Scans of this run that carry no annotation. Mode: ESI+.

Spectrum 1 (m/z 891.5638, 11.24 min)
111.0791 5
224.0684 5
231.2123 6
374.1818 8
423.2250 4
459.2137 4
495.2381 12
497.2484 6
525.2473 6
527.2702 6
568.2315 5
568.2682 10
569.2427 16
570.2560 6
571.2542 36
572.2622 15
573.2547 6
612.2612 82
613.2622 100
614.2691 19
615.2595 6
848.5698 7
849.5506 17
850.5587 6
887.4899 5
887.5675 9
888.5690 17
891.5768 49

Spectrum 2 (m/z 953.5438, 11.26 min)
209.1552 7
299.0563 6
515.2189 7
539.3655 5
571.2344 10
572.1856 7
572.2367 12
587.2235 28
588.2303 26
589.2351 7
597.2388 10
613.2678 5
627.2098 5
631.3110 8
641.2656 5
643.2187 25
644.2260 21
646.2205 10
675.2416 100
676.2472 38
677.2492 15
909.6172 6
919.5514 7
920.5480 10
921.5809 7
950.5618 6
951.6033 12
953.5483 71

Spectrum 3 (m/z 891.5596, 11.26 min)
176.1084 9
313.2918 9
440.2301 16
496.2631 13
527.2657 10
541.2139 10
568.2744 13
569.2464 15
569.2759 18
570.2537 15
571.2494 46
572.2567 28
591.2474 10
609.2668 16
612.2581 100
613.2606 83
614.2696 40
615.2751 10
847.5516 12
848.5956 11
849.5629 19
887.5677 26
888.5605 47
889.4938 20
889.5801 32
889.6528 10
889.7511 25
891.5629 62

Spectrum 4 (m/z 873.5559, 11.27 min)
137.1302 4
175.1577 5
314.9685 4
337.1666 6
411.0186 5
453.2574 4
480.3369 14
481.3423 7
533.2524 6
535.2392 45
535.3068 10
536.2439 20
593.2766 10
594.2592 16
595.1815 6
595.2504 100
596.2601 40
597.2740 6
610.4317 5
611.4478 5
871.5853 17
873.5458 74

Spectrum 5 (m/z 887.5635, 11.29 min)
115.1062 9
136.1278 7
139.1064 8
165.0961 9
175.1319 10
231.1891 7
285.1835 7
496.2433 13
531.2351 10
540.2480 9
547.2307 8
569.2750 7
572.2551 8
574.2124 8
576.2671 7
591.2435 8
591.2820 7
592.2534 8
593.2792 12
607.2581 9
608.2720 11
609.2678 24
615.4941 14
827.5542 12
843.5109 9
885.5542 12
885.6364 8
887.5536 100

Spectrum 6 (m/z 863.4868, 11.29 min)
103.0726 5
111.1186 5
121.0977 6
179.1171 6
215.1740 5
249.2092 5
283.1259 4
325.2248 8
327.2721 5
329.0250 5
335.1033 6
339.3066 5
403.2021 5
429.2637 5
479.3608 5
516.2958 5
536.1754 5
583.2405 9
584.2528 10
585.2424 10
605.2332 13
641.5157 6
651.4700 5
679.1647 5
859.5029 5
861.4756 60
861.7001 6
863.4886 100

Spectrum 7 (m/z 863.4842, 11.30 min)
119.0811 5
149.1268 5
161.1281 13
165.0906 8
175.1480 7
187.1426 6
201.0973 5
235.1719 6
272.2447 5
272.9925 6
355.1440 5
409.2299 6
461.2937 5
583.2505 19
584.2473 5
585.2906 5
604.8077 5
605.2342 15
606.2576 11
607.2486 14
607.3190 6
608.2529 5
623.2524 5
641.5087 11
851.7758 5
861.4690 89
861.6436 5
863.4915 100

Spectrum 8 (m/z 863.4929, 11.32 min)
350.2205 5
375.2517 7
583.2464 18
584.2537 10
605.2366 13
606.2234 5
607.2485 24
639.4996 5
861.4768 97
863.4959 100

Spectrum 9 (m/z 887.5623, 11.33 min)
135.0058 7
143.1081 11
365.2065 7
417.3764 7
531.2338 8
532.2535 9
547.2252 17
547.2697 8
548.2383 9
548.2654 11
550.2638 10
574.3372 7
575.2607 9
576.2525 12
579.2639 11
591.2618 57
592.2674 19
593.2551 9
603.2878 7
607.2458 20
608.2631 32
609.2726 67
610.2603 15
611.2321 8
611.2983 10
841.5286 9
885.5529 13
887.5613 100

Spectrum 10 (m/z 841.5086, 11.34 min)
111.0700 5
115.0727 4
149.0218 8
192.0959 7
279.1846 5
333.1966 7
341.0666 7
353.2596 8
375.2442 7
377.2643 6
579.2785 16
580.2824 8
583.2524 4
613.4766 45
614.4708 16
615.4943 100
616.5005 37
617.4954 9
639.5412 4
762.6492 5
764.6099 5
837.4578 5
837.6881 5
838.6793 6
839.4824 7
839.6954 5
839.7595 5
841.5167 10

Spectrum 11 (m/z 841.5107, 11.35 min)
147.0880 5
161.1357 8
203.0742 6
230.9920 10
262.2508 9
263.2541 6
335.2575 7
337.2784 6
338.2664 5
340.2163 7
353.2634 21
377.2719 14
395.2865 6
579.2804 10
580.3087 5
613.4847 49
614.4833 33
615.4940 100
616.4911 43
617.5037 19
618.5018 6
643.6316 5
762.6506 6
784.5911 5
838.6808 8
839.5149 17
839.6501 7
841.5132 38

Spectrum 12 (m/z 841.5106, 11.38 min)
243.2079 7
249.0009 11
263.2460 8
281.1814 10
289.2350 6
339.1026 7
341.0485 7
359.3105 6
465.3528 8
465.4460 6
601.2604 8
603.2881 6
604.2977 7
605.4615 8
613.4800 87
614.4832 20
615.4968 100
616.3743 6
616.5065 38
617.5054 12
694.5793 7
705.4429 7
712.5523 6
761.6174 8
838.6710 12
839.4995 11
839.6606 8
841.5116 27

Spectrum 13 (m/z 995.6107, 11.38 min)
183.1039 7
251.1675 11
299.0718 9
313.1843 8
359.0267 14
373.1374 9
473.2287 7
579.2610 8
589.3212 10
600.2997 8
635.2227 8
645.2450 8
653.2615 8
657.2924 13
658.2930 9
658.3240 11
685.2709 9
686.3055 18
716.3047 28
717.3109 31
718.3046 13
926.4493 8
935.6013 8
963.5934 12
963.7122 10
964.5892 9
965.5752 11
995.6106 100

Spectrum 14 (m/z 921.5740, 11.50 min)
523.2295 17
524.2411 19
555.2593 14
567.2540 17
582.2541 42
583.2520 96
584.2560 38
585.2548 13
598.2800 66
599.2838 100
600.2860 52
601.2849 14
610.2405 36
611.2508 76
612.2584 42
642.2689 34
643.2842 50
644.2813 26
861.4848 19
861.5597 32
862.4771 20
862.5602 19
863.5004 19
877.5803 61
878.5826 22
889.5520 58
890.5520 38
921.5779 65

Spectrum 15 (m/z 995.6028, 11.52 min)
297.0847 9
341.0149 7
356.0820 12
429.0797 7
497.2773 8
541.2088 8
554.0213 13
583.2689 8
598.2661 8
599.2833 7
625.2646 10
626.2496 9
629.2211 11
653.2714 9
657.2986 23
658.3000 13
661.2803 9
671.2378 7
685.2702 16
686.2963 8
716.2993 25
717.3042 35
718.3160 7
862.4934 7
897.5692 8
963.5756 27
964.5889 23
995.6119 100

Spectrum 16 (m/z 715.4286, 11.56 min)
107.0857 6
109.1049 8
142.9456 7
145.1053 5
147.1131 5
147.1402 5
202.1643 5
205.1880 5
206.0869 6
219.0894 5
317.2475 5
408.3044 5
437.2032 26
459.1893 49
460.2048 8
466.9338 6
573.4798 8
597.4902 6
598.4841 6
599.5146 11
614.0988 5
617.4465 8
619.4664 12
620.4759 15
711.6517 5
712.4181 5
713.5176 6
715.4287 100

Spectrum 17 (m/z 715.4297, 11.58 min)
111.0825 6
117.0910 5
120.9661 9
124.9358 13
142.9485 7
167.0701 6
173.1400 9
184.0766 7
291.1629 6
293.1711 5
309.2794 9
313.2328 5
404.8050 5
437.2081 45
438.2191 5
459.1913 49
460.1879 14
461.3403 6
595.4803 7
597.4957 18
598.5145 7
599.5007 20
600.5074 14
619.4651 23
621.4871 17
711.5089 5
713.3926 6
715.4269 100

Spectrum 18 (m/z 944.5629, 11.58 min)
533.2501 5
556.2017 26
557.1993 50
558.1960 38
559.1967 13
574.2076 8
575.2081 11
576.2016 6
587.2162 5
589.2427 19
590.2444 8
621.2723 18
622.2789 7
629.2311 31
630.2291 77
631.2274 100
632.2322 21
633.2354 10
649.2363 8
661.2600 5
662.2527 11
663.2587 11
899.5692 19
900.5885 8
940.5638 10
941.5587 15
942.5480 6
944.5690 15

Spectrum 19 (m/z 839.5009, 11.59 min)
133.1044 8
212.9864 8
223.0610 8
249.9958 8
279.2324 10
311.2613 8
313.2126 11
313.2796 25
314.2792 9
315.2743 10
323.1358 11
337.2787 9
353.2794 8
375.2463 28
579.2861 14
601.3723 8
613.4083 8
613.4849 100
614.4875 25
615.4919 88
616.5015 37
617.5087 9
622.4796 8
657.5128 9
835.6679 9
837.4661 13
837.6737 24
839.4969 22

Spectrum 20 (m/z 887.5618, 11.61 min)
133.1147 7
265.2009 6
462.1948 6
475.2271 9
501.1894 10
519.1934 17
520.2104 23
531.2425 11
532.2382 6
533.2050 6
535.2281 7
537.1974 6
547.2368 20
548.2464 8
563.2410 10
564.2360 6
589.2126 6
591.2635 22
605.2656 7
607.1205 9
607.2163 100
608.2206 37
609.2715 47
610.2829 38
613.4772 8
615.5045 17
885.5154 91
887.5659 78

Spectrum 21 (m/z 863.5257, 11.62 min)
453.2266 7
481.2259 22
482.2309 6
496.2126 15
497.2133 12
498.2253 32
499.2313 10
524.2020 11
525.2097 31
526.2149 10
583.2471 5
584.2257 21
585.2343 100
586.2387 32
587.2412 6
861.4731 24

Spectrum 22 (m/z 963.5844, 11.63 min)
559.2336 13
560.2360 5
585.2148 5
593.2410 11
603.2253 30
604.2303 14
635.2523 51
636.2507 16
637.2352 9
638.2331 5
652.2554 22
653.2585 100
654.2599 40
655.2696 8
913.5540 10
914.5532 8
931.5557 58
932.5657 33
933.5672 14

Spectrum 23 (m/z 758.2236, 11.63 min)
149.0473 7
167.0553 30
221.0842 8
225.0411 36
239.0936 37
240.0962 8
281.0504 23
282.0513 13
285.0106 8
299.0616 100
300.0647 24
301.0594 17
341.0177 20
344.9715 10
355.0700 36
357.0664 8
359.0285 74
360.0273 11
361.0293 19
415.0381 31
416.0368 10
417.0371 7
429.0886 19
430.0973 10
431.0867 7
503.1067 19
504.1064 13
505.1037 10

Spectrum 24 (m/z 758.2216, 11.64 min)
149.0442 12
167.0553 35
221.0827 7
225.0427 19
239.0940 39
240.0942 8
281.0509 20
282.0506 5
285.0102 8
299.0615 100
300.0614 23
301.0610 10
341.0197 15
342.0219 5
344.9742 10
355.0691 30
356.0720 9
359.0284 61
360.0285 22
361.0256 9
415.0367 26
416.0371 12
417.0355 6
429.0904 24
430.0905 11
431.0835 5
503.1089 23
504.1111 12

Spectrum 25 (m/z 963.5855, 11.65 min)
253.1319 5
297.1243 4
558.2266 5
559.2332 10
560.2410 7
585.2097 10
592.2331 6
593.2431 8
594.2448 6
603.2214 49
604.2266 15
605.2240 4
634.2427 5
635.2521 77
636.2521 25
637.2414 23
638.2318 9
652.2506 37
653.2618 100
654.2650 40
655.2639 10
913.5523 9
914.5507 8
931.5583 54
932.5631 28
933.5741 9

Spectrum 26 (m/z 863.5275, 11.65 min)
481.2274 21
482.2155 11
496.2059 12
497.2136 10
498.2267 41
499.2253 13
524.2115 12
525.2141 32
526.2189 10
567.2318 6
583.2513 8
584.2285 28
585.2360 100
586.2377 44
587.2327 4
605.2516 5
607.2521 8
776.5155 7
861.4785 56

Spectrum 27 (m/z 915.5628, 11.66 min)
529.2299 5
545.2175 10
546.2319 6
573.2134 7
574.2310 5
577.2553 5
578.2502 9
589.2382 4
605.2399 100
606.2422 56
607.2549 17
609.2735 5
611.2383 4
636.2397 4
636.2881 5
637.2672 37
638.2646 18
861.5508 4
883.5459 6
884.5355 7
885.5524 5

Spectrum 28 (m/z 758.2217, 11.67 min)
147.0652 6
149.0450 12
167.0550 40
221.0840 8
225.0429 27
239.0958 37
240.0952 10
281.0509 24
285.0060 9
299.0606 100
300.0618 24
301.0577 16
341.0186 13
344.9760 13
355.0701 29
356.0723 10
357.0720 8
359.0278 51
360.0273 18
361.0247 9
415.0371 26
416.0338 11
417.0347 7
429.0884 24
430.0911 9
503.1057 20
504.1079 9
505.1080 7

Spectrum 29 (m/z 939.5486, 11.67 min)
551.2054 14
556.1971 39
557.1987 20
558.1973 9
574.2023 10
575.2065 5
621.2640 4
627.2227 6
629.2256 100
630.2269 58
631.2257 29
632.2238 7
647.2286 5
659.2493 25
660.2505 6
661.2485 19
662.2580 6
663.2537 5
937.5431 9
939.5535 15

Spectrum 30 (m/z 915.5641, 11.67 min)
173.1535 5
545.2170 17
546.2277 9
573.2105 5
577.2439 5
583.2571 4
598.2973 4
599.2872 7
605.2418 100
606.2432 32
607.2518 11
610.2510 4
637.2697 27
638.2665 6
639.2698 5
877.5856 5

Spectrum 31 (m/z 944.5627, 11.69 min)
529.2207 6
533.2552 6
556.1934 22
557.1981 43
558.1943 46
559.1959 17
561.2408 6
575.2064 12
576.2109 6
589.2361 15
605.1443 7
606.2440 10
621.2675 33
622.2747 11
629.2286 27
630.2290 100
631.2253 88
632.2319 28
633.2263 10
648.2523 6
662.2496 13
663.2630 18
899.5690 13
900.5638 15
940.5494 7
941.5660 17
941.7180 6
944.5582 20

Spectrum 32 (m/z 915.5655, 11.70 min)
146.1562 10
438.2805 10
480.3553 9
514.4004 9
537.2138 9
545.2143 13
546.2501 8
555.2192 14
573.2181 23
577.2278 10
583.2535 13
597.2821 9
598.2866 28
603.2649 16
605.2399 100
606.2461 41
607.2642 10
610.2325 11
632.2749 11
637.2699 38
641.5222 11
642.2614 10
861.5450 13
877.5817 12
879.5928 16
883.5559 8
913.6023 9
915.5620 11

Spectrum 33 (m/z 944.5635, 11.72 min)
556.2007 29
557.1996 67
558.1960 44
559.2029 11
561.2474 11
575.2089 8
576.2076 9
588.2199 11
589.2433 21
603.1584 9
621.2709 30
622.2692 12
629.2296 54
630.2283 100
631.2274 98
632.2314 28
633.2327 9
648.2425 9
661.2407 7
662.2560 11
663.2545 22
665.2662 12
899.5681 18
900.5641 10
940.5555 9
941.5427 15
942.5632 9
944.5680 29

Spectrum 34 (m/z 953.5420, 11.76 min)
517.2353 5
528.2024 5
569.2126 6
572.2115 5
599.2255 5
600.2359 7
628.2725 4
643.2145 100
644.2192 57
645.2247 13
673.2787 4
675.2437 32
676.2466 8
677.2450 6
953.5379 43

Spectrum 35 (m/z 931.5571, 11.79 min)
173.1460 4
491.2414 6
517.2245 16
518.2249 5
535.2307 16
561.2064 10
566.2554 21
567.2489 6
579.2221 13
593.2366 28
594.2475 17
595.2466 6
596.2514 4
620.2199 10
621.2328 63
622.2321 29
623.2347 8
625.2628 7
653.2591 100
654.2627 51
655.2716 6
813.5272 7
814.5440 9
899.5270 78
900.5299 44
901.5344 13
903.5742 6
931.5500 22

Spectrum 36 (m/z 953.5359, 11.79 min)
528.2123 8
567.1997 5
572.1965 4
584.1979 5
599.2283 5
643.2161 100
644.2153 34
645.2203 9
675.2394 26
676.2412 10
953.5405 39

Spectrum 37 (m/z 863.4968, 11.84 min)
109.0988 6
143.0836 5
143.1046 5
171.1142 6
191.1873 5
215.1393 5
261.2145 6
270.9917 9
285.2441 6
329.0226 7
424.3489 5
450.2305 5
463.3805 6
481.3442 5
555.4168 5
583.2643 14
584.2662 8
605.2380 11
605.5318 6
607.2667 5
608.2391 5
694.4758 7
738.4456 5
802.5485 5
804.6516 5
860.6807 7
861.4814 99
863.4920 100

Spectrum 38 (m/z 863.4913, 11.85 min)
133.1010 4
177.1649 4
179.1047 5
257.1213 4
270.9803 5
300.1120 3
301.0620 5
301.2203 4
329.0126 4
339.2783 5
385.1744 5
437.3279 5
442.2484 4
525.3983 4
574.2109 4
583.2567 24
584.2583 7
585.2191 5
597.4845 4
605.2377 8
607.2494 5
625.4955 4
641.5081 9
802.5306 4
806.6016 4
860.5925 4
861.4805 70
863.4912 100

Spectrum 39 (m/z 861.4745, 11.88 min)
109.0958 3
121.1010 4
167.0362 4
185.1307 4
221.1484 3
233.1064 5
270.9817 5
279.2339 3
283.0202 3
329.0245 3
329.1951 3
342.0245 4
357.1250 3
410.3277 3
437.2981 3
461.3354 3
513.1671 3
583.2656 11
584.2598 4
591.4888 6
596.4700 5
605.2249 5
606.2425 3
607.2507 9
694.4025 3
694.4625 4
859.4852 3
861.4739 100

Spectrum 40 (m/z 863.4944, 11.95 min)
121.0924 4
156.1117 4
185.1346 4
189.1636 4
269.0562 3
270.9775 4
299.0034 4
323.0380 5
375.2442 5
409.2082 3
421.1823 4
583.2599 13
584.2538 11
585.2490 4
591.4863 7
605.2359 11
606.2417 13
607.2517 4
607.3250 6
609.2376 4
619.4827 4
639.5106 4
641.5087 5
729.3889 4
828.6228 5
859.7034 4
861.4758 76
863.4910 100

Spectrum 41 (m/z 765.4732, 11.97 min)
109.1171 4
120.9654 10
135.1181 5
138.9783 4
161.1356 4
195.0019 100
201.1608 4
306.2751 4
313.2730 16
314.2813 5
335.2549 7
337.2780 8
355.2184 4
383.1249 4
426.2359 8
437.2178 6
455.2159 33
456.2166 6
457.2276 8
487.2417 4
511.2932 4
571.4686 5
572.4490 6
572.4889 8
593.4467 29
763.5018 4
765.4740 18

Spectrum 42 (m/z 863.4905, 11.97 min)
105.0730 5
125.0990 5
135.0831 4
148.1176 4
225.0357 3
253.1063 4
257.2303 4
259.1506 4
261.2207 4
270.9904 4
353.2663 3
381.3010 4
403.2805 4
424.3475 4
496.2041 5
583.2502 16
585.2410 4
591.4844 3
605.2352 5
606.2555 4
607.2609 11
607.5773 4
615.0107 3
690.4261 4
828.9750 4
859.7271 4
861.4817 70
863.4908 100

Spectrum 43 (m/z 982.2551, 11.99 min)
167.0515 11
223.0642 27
225.0464 7
227.0394 9
281.0501 11
285.0121 8
297.0810 16
299.0599 59
300.0639 20
301.0652 13
303.0165 10
341.0264 11
355.0687 100
356.0709 44
357.0684 24
359.0301 38
360.0326 25
361.0370 10
371.0976 39
372.1050 11
373.0887 14
415.0478 10
429.0894 38
430.0877 14
431.0813 14
445.1171 22
446.1145 10
979.5605 7

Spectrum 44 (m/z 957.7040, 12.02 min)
115.1127 36
116.1210 11
117.0891 27
173.1545 100
174.1557 19
175.1348 23
186.1420 10
214.1499 17
231.1978 55
233.1800 12
243.1796 16
272.1962 27
330.2437 15
347.2880 11
348.2760 11
349.1962 10
405.3252 11
430.2936 10
482.3616 23
581.4286 12
645.2214 13
954.5346 10
954.5977 17
954.7008 11
954.7322 12
955.2021 16
955.7245 16
957.7030 11

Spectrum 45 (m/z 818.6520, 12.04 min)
95.0892 7
119.0923 6
147.1220 10
159.1226 9
207.2080 6
221.1859 6
249.0011 7
249.0438 5
279.2144 6
306.1229 5
313.2743 9
319.2680 9
353.2649 17
392.2790 9
504.3924 5
579.2925 7
589.4495 5
591.4934 59
592.4968 22
593.5033 5
662.5376 23
663.5325 8
664.5348 6
706.5018 12
706.5392 11
707.5278 7
708.5451 5
818.6505 100

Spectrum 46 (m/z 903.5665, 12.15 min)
503.2457 13
521.2488 9
537.2476 19
538.2574 40
539.2591 13
565.2427 30
566.2493 12
581.2755 14
582.2776 5
606.2446 6
607.2551 17
608.2562 7
624.2615 9
625.2654 100
626.2690 45
627.2720 11
885.5532 28
886.5590 14
887.5660 4
903.5638 98

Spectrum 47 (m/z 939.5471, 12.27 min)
556.1952 40
557.1982 21
558.1968 10
574.2047 8
575.2076 5
629.2234 100
630.2276 50
631.2260 25
632.2254 6
647.2316 4
661.2505 25
662.2526 13
663.2516 7
939.5474 11

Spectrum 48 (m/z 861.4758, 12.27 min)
121.1032 1
270.9847 1
283.0200 25
284.0235 3
285.0199 3
313.2666 2
574.4922 1
575.4946 2
576.5037 3
583.2526 13
584.2556 3
585.2610 2
591.5009 2
598.4837 1
599.4955 1
605.2356 10
606.2403 3
607.2451 4
609.2599 1
857.5096 2
858.5093 3
861.4756 100

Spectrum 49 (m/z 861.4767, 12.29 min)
265.0042 2
283.0180 44
284.0216 7
285.0266 6
335.2563 2
575.5060 3
576.5088 3
583.2526 10
584.2546 4
597.4783 3
599.5010 2
605.2369 12
606.2398 3
607.2480 4
857.5156 4
858.5162 6
859.5184 2
861.4783 100

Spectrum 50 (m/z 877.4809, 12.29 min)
283.0175 10
286.9902 100
287.9910 6
305.0010 14
459.1842 5
573.4834 5
877.4799 78

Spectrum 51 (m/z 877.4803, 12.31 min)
283.0154 8
286.9893 100
304.9992 10
599.2549 6
599.5021 5
877.4808 63

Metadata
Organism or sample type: Acer (maple)
Acquired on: maXis
Sample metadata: method: maXis Q-TOF, C18, positive ESI; material: maple leaves; extract: DCM:MeOH 2:1
Project: 3DAtta texana fungus garden
